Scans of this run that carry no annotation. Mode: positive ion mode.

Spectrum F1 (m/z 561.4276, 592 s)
163.107 115, 177.163 62, 193.127 76, 243.099 94, 247.199 84, 275.189 56, 285.153 109, 285.228 98, 313.170 59, 561.426 999

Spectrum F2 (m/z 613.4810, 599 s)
551.307 61, 606.523 119, 613.482 999

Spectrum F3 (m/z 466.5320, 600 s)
190.123 999

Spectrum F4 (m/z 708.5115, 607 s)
327.077 262, 383.137 193, 439.201 281, 495.265 604, 551.325 380, 552.336 68, 607.390 360, 663.456 999, 664.461 219, 708.510 788

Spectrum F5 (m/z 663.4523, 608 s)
327.074 556, 383.142 570, 439.200 434, 439.233 219, 495.265 865, 496.280 212, 551.333 953, 607.396 677, 608.394 160, 663.443 999

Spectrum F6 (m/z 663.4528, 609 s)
251.046 106, 327.073 421, 327.100 192, 363.174 206, 383.133 908, 439.206 521, 495.266 987, 551.326 999, 551.385 188, 607.393 514

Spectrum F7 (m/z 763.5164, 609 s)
101.072 999, 101.306 191, 101.334 137, 103.768 33

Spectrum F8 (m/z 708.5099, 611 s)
327.106 85, 383.144 167, 439.202 204, 439.259 80, 495.265 633, 551.319 549, 607.380 176, 663.444 999, 664.450 202, 708.515 392

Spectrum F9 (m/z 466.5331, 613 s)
331.225 183, 424.674 213, 462.828 51, 466.526 999

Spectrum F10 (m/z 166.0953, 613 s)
80.954 61, 118.839 65, 121.077 59, 122.086 33, 124.088 623, 125.082 211, 134.955 74, 148.086 79, 149.087 58, 166.098 999

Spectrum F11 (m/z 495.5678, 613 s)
469.791 999

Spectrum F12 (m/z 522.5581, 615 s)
266.282 830, 270.287 999, 276.817 415

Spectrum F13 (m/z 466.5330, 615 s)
335.104 55, 466.535 999

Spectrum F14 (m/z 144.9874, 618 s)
103.932 38, 103.955 158, 121.967 999, 123.969 30, 131.960 211

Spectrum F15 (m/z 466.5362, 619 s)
465.217 110, 466.324 130, 466.537 999, 466.813 29

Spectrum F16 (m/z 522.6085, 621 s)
270.312 999, 520.381 677

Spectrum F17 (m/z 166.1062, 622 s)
124.086 999, 124.151 27, 125.075 230, 125.963 64

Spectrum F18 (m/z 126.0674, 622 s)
85.112 23, 108.090 88, 109.051 83, 126.069 999

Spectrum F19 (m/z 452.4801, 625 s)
170.816 565, 308.169 999, 352.171 760

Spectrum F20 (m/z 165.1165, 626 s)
122.084 137, 125.083 321, 148.085 165, 165.114 999

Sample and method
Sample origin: Rosmarinus officinalis
Acquired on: Maxis II qTOF
Study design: 3D molecular cartography of a rosemary plant, mapping metabolite distribution across plant zones and organs (leaf, stem, flower). Samples were taken from numbered zones of one plant, with solvent blanks included.
Material: leaf
Method: Maxis II qTOF
Setting: plant zone 2
Data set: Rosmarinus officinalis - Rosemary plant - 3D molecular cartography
